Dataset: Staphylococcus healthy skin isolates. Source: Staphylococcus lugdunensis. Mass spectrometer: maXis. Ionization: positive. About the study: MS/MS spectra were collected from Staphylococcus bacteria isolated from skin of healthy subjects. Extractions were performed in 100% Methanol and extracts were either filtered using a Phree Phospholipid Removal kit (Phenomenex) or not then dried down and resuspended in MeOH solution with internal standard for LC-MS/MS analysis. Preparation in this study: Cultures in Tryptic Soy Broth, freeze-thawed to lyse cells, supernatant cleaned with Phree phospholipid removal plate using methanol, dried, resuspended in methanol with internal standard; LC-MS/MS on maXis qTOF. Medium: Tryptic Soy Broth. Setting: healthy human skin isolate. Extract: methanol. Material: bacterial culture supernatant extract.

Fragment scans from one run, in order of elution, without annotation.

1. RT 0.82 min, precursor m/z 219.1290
strong (>30%): 219.1328
medium (5-30%): 86.0985 110.0695 116.0719 120.0851 132.1011 156.0805 157.1338 166.0606 172.1319 173.1264 185.1257 201.1153
weak (<5%): 85.0443 90.0462 93.0390 102.9434 109.0670 116.0373 122.0730 137.0590 138.0636 157.0791 158.0959 166.0970 167.1236 173.0946 174.1060 178.1316 186.0556 186.1326 190.1317 201.0920 206.1293 211.1415

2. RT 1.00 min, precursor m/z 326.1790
strong (>30%): 195.1131 326.1785
medium (5-30%): 120.0642 167.0905 178.0858 200.1533 205.1175 213.0751 229.1510 238.1169 244.1599 267.1741 272.1275 280.0953 307.1296 310.1186
weak (<5%): 120.0821 127.0450 139.0970 158.0825 166.0599 196.1186 217.0860 228.1206 234.1318 237.1284 244.1291 245.1224 251.1301 252.1256 256.1650 257.1273 264.1240 289.1562 298.0302 308.1649

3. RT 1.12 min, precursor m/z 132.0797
strong (>30%): 132.0781
medium (5-30%): 86.0960 117.0584
weak (<5%): 115.0410 115.0540 130.0606

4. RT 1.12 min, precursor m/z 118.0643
strong (>30%): 118.0653
weak (<5%): 91.0565

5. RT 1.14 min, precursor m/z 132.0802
strong (>30%): 132.0784
medium (5-30%): 115.0602 117.0606
weak (<5%): 86.0933 105.0514 115.1396 117.1354

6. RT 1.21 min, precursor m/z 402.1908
strong (>30%): 148.0550 188.0692 205.0966 235.0935 332.1454 400.2348
medium (5-30%): 102.0537 142.0565 167.0533 170.0548 171.0719 173.0929 183.1409 189.0851 203.1068 206.0892 213.1186 217.0757 229.1159 230.1050 241.1226 255.1406 258.1485 272.0995 285.1540 286.1650 314.1352 315.2340 333.1087 344.1378 355.1549 355.2003 373.1693 383.1873 386.1778 400.1766

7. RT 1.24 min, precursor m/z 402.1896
strong (>30%): 148.0583 187.0984 188.0672 205.0939 235.0932 245.0762 332.1459 400.2363
medium (5-30%): 102.0560 147.0642 173.0902 173.1257 175.1171 176.1190 181.1302 189.0771 203.0954 203.1364 211.1018 217.0797 220.0576 229.1259 230.1523 240.1316 250.1593 255.1378 258.1387 285.1553 314.1284 316.1487 329.1848 355.1951 373.1323 373.1774 400.1260 402.1954

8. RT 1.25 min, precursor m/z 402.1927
strong (>30%): 102.0556 130.0468 148.0611 188.0689 205.0974 235.0904 332.1489 400.2226
medium (5-30%): 110.0712 121.0734 128.0376 129.0975 148.0298 169.1337 175.1050 183.1516 185.1247 200.1142 201.1261 203.1004 211.1038 216.0993 217.0825 217.1223 227.0663 227.1066 229.1160 230.1144 241.1203 244.1291 246.0777 255.1054 314.1456 333.1415 355.1523 393.0778

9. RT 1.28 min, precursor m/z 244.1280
strong (>30%): 244.1245
medium (5-30%): 91.0549 98.0599 101.1022 104.0307 118.0646 128.0887 129.0956 130.0366 130.0928 132.1061 134.0208 146.0598 147.0470 147.0683 147.1145 156.0722 169.1599 175.1192 183.1392 189.0885 193.1351 198.1156 217.0988 217.1354 218.1385 226.1424 227.1013 232.1044 237.1392 242.1894
weak (<5%): 175.0965

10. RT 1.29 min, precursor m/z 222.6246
strong (>30%): 84.0429 130.0495 201.1222
medium (5-30%): 102.0523 115.0667 115.0868 116.0235 129.0663 130.0217 131.0537 141.9587 147.1114 157.1320 166.0560 166.1203 167.1210 173.1184 173.1359 174.1284 176.0680 176.0849 178.1285 185.1694 186.1472 190.9638 191.1066 194.1183 196.1399 199.1088 205.1051 211.1130 213.0676 213.1559 214.1307

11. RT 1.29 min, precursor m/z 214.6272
strong (>30%): 115.0875 130.0490 157.1337 185.1221
medium (5-30%): 84.0306 84.0421 86.0075 112.0845 131.0590 143.1154 163.0869 164.1048 166.1221 170.1383 183.1478 196.1035 198.0983 213.0817
weak (<5%): 86.0922 115.0614 185.0856 197.1049

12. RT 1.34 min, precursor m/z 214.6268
strong (>30%): 130.0494 170.1484
medium (5-30%): 97.9867 115.0680 115.0882 120.8524 166.1160 168.1007 169.0348 169.1301 185.1286 195.0986 196.1141 199.1137 213.0843 213.1161
